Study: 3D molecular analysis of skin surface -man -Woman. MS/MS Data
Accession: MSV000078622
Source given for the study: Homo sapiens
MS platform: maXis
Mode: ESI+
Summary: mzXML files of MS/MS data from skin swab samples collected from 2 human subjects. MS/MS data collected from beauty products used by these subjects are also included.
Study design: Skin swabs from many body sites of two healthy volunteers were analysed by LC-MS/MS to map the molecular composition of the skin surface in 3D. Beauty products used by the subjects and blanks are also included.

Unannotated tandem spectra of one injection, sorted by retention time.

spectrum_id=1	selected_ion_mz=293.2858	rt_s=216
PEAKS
291.228 (600)
275.200 (390)
273.214 (600)
258.962 (540)
248.974 (540)
248.937 (460)
229.958 (450)
224.142 (550)
188.023 (430)
165.117 (490)
164.989 (390)
162.945 (460)
160.132 (999)
143.123 (460)
142.122 (550)
140.119 (520)
132.072 (410)
115.036 (520)

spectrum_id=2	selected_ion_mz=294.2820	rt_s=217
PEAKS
273.081 (218)
249.074 (310)
231.990 (274)
170.065 (120)
161.134 (310)
160.130 (999)
100.073 (162)

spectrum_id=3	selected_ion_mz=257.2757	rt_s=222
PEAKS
238.875 (799)
220.230 (814)
210.137 (738)
197.087 (999)
191.143 (415)
187.175 (184)
184.982 (691)
163.149 (446)
136.901 (492)
95.087 (568)

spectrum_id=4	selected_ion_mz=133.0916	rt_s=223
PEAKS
116.045 (691)
113.971 (999)
105.079 (884)
105.036 (768)

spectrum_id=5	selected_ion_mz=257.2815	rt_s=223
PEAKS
255.144 (657)
234.967 (473)
199.114 (394)
185.058 (118)
175.956 (999)
135.113 (683)

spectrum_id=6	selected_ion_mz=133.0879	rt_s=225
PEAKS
118.047 (823)
117.072 (999)
113.970 (842)

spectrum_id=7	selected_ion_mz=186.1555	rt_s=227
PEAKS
179.063 (221)
165.109 (164)
164.123 (168)
163.114 (999)
163.011 (187)
161.970 (229)
146.991 (195)
146.104 (225)
145.103 (503)
144.996 (195)
143.956 (172)
141.957 (198)
141.072 (259)
127.088 (320)
112.021 (206)
103.932 (160)
101.947 (164)
99.974 (210)

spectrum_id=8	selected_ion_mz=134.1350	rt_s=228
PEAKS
132.068 (555)
132.035 (543)
118.049 (999)
116.934 (345)
114.103 (579)
113.975 (604)
92.048 (506)

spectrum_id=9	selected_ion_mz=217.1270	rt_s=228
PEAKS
215.163 (697)
215.119 (999)
215.096 (888)
207.114 (650)
206.013 (824)
198.856 (697)
189.020 (967)
173.143 (618)
169.119 (999)
161.056 (475)
161.021 (682)
159.967 (697)
159.871 (682)
157.031 (507)
135.045 (777)
133.923 (745)
129.978 (396)
121.102 (697)

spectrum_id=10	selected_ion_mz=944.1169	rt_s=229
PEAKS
917.040 (507)
903.449 (619)
902.941 (563)
900.939 (689)
898.253 (394)
888.452 (408)
878.929 (450)
851.005 (999)
806.207 (352)
805.439 (479)
787.342 (380)
783.795 (549)
776.708 (479)
737.797 (394)
719.915 (394)
705.076 (394)
684.918 (647)
516.800 (338)

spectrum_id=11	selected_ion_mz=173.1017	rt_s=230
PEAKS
171.138 (999)
158.003 (859)
157.086 (859)
150.017 (526)
146.134 (701)
145.106 (929)
142.962 (684)
131.996 (631)
131.932 (648)
130.965 (771)
130.034 (789)
128.102 (771)
113.091 (929)
112.979 (701)
109.063 (894)
107.048 (666)

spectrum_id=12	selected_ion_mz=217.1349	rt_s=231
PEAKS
215.081 (999)
214.914 (357)
206.235 (71)
198.951 (387)
192.996 (500)
177.010 (448)
176.928 (459)
174.965 (428)
157.009 (510)
152.963 (408)
114.969 (571)
97.994 (224)

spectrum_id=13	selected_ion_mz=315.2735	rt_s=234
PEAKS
313.225 (815)
313.133 (999)
298.942 (122)
294.009 (978)
275.101 (897)
239.035 (795)
212.147 (183)
195.846 (326)
144.063 (734)
141.086 (245)

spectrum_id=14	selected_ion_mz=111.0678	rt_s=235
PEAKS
100.505 (394)
98.510 (531)
89.507 (999)

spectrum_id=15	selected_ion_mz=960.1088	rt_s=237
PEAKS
928.810 (938)
918.458 (836)
915.042 (754)
878.358 (836)
877.739 (673)
854.178 (713)
819.352 (938)
810.961 (713)
654.768 (673)
648.774 (713)
646.916 (775)
584.792 (693)
578.918 (816)
565.936 (693)
564.781 (754)
425.871 (999)
329.070 (693)
209.075 (673)

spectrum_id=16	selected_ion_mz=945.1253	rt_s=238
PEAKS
942.137 (705)
820.798 (862)
814.982 (666)
813.693 (901)
808.825 (823)
805.467 (921)
790.846 (784)
764.039 (646)
733.184 (725)
687.117 (725)
675.209 (921)
536.905 (862)
510.967 (686)
509.143 (803)
489.104 (999)
405.939 (881)
384.915 (784)
332.000 (960)

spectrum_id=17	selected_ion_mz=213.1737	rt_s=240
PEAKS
211.049 (360)
195.114 (959)
193.990 (879)
188.001 (999)
180.073 (739)
158.017 (659)

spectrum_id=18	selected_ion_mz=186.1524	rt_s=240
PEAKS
165.009 (248)
164.117 (413)
163.112 (999)
162.007 (300)
159.969 (255)
146.106 (443)
145.922 (233)
145.120 (376)
145.101 (338)
143.991 (218)
142.985 (188)
128.095 (330)
128.026 (466)
127.094 (263)
126.052 (330)
114.967 (158)
113.960 (225)
100.057 (315)

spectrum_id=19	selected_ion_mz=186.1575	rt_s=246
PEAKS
168.070 (224)
164.060 (337)
163.881 (112)
163.113 (545)
152.966 (192)
145.103 (999)
145.003 (262)
143.990 (251)
141.888 (37)
127.087 (449)
126.965 (235)
116.973 (256)
103.055 (235)
99.057 (144)

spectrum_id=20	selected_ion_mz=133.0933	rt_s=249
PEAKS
131.060 (823)
117.040 (308)
115.046 (500)
113.958 (999)
106.077 (705)

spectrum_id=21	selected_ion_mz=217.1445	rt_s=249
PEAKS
192.999 (521)
186.077 (977)
176.976 (999)
176.929 (868)
157.106 (608)
133.981 (782)

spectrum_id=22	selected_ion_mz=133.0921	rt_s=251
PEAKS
131.063 (400)
123.063 (306)
121.025 (717)
117.041 (764)
116.114 (564)
114.957 (447)
114.105 (423)
113.963 (999)
104.031 (694)

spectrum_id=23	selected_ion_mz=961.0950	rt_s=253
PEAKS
936.953 (584)
912.280 (904)
903.736 (622)
899.446 (697)
893.816 (904)
890.880 (716)
885.851 (716)
883.892 (697)
871.906 (660)
823.308 (999)
801.407 (622)
784.346 (942)
771.974 (754)
766.136 (547)
758.577 (942)
690.130 (622)
492.883 (566)
334.149 (603)

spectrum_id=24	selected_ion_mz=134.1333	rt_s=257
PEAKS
132.099 (999)
132.062 (506)
118.057 (592)
116.002 (444)
113.960 (543)
107.046 (456)
92.044 (395)

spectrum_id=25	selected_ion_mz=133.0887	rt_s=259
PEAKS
113.962 (999)
113.946 (814)
111.019 (721)
108.037 (684)
106.056 (962)

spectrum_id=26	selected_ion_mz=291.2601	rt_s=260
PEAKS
289.265 (679)
289.228 (533)
289.096 (493)
275.157 (693)
274.966 (693)
273.213 (480)
261.858 (559)
256.152 (453)
251.000 (639)
207.991 (613)
206.038 (440)
203.076 (599)
160.129 (573)
158.115 (586)
142.122 (999)
132.094 (466)
113.960 (559)
101.015 (746)

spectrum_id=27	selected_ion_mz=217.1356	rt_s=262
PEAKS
215.145 (373)
215.086 (999)
201.144 (643)
198.997 (542)
177.952 (813)
174.983 (203)
157.044 (643)
127.107 (796)

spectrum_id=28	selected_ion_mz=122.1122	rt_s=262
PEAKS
120.075 (613)
108.072 (557)
106.067 (999)
104.009 (728)
101.945 (514)

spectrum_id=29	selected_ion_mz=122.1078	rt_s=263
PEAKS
118.896 (999)
102.010 (593)

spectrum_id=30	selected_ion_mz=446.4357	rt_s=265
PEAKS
423.250 (281)
414.349 (484)
412.319 (476)
411.341 (999)
401.948 (250)
384.351 (312)
384.317 (390)
382.974 (343)
369.340 (258)
367.011 (281)
356.333 (382)
346.986 (351)
317.259 (320)
310.953 (234)
223.880 (234)
223.050 (304)
172.905 (414)
120.079 (351)
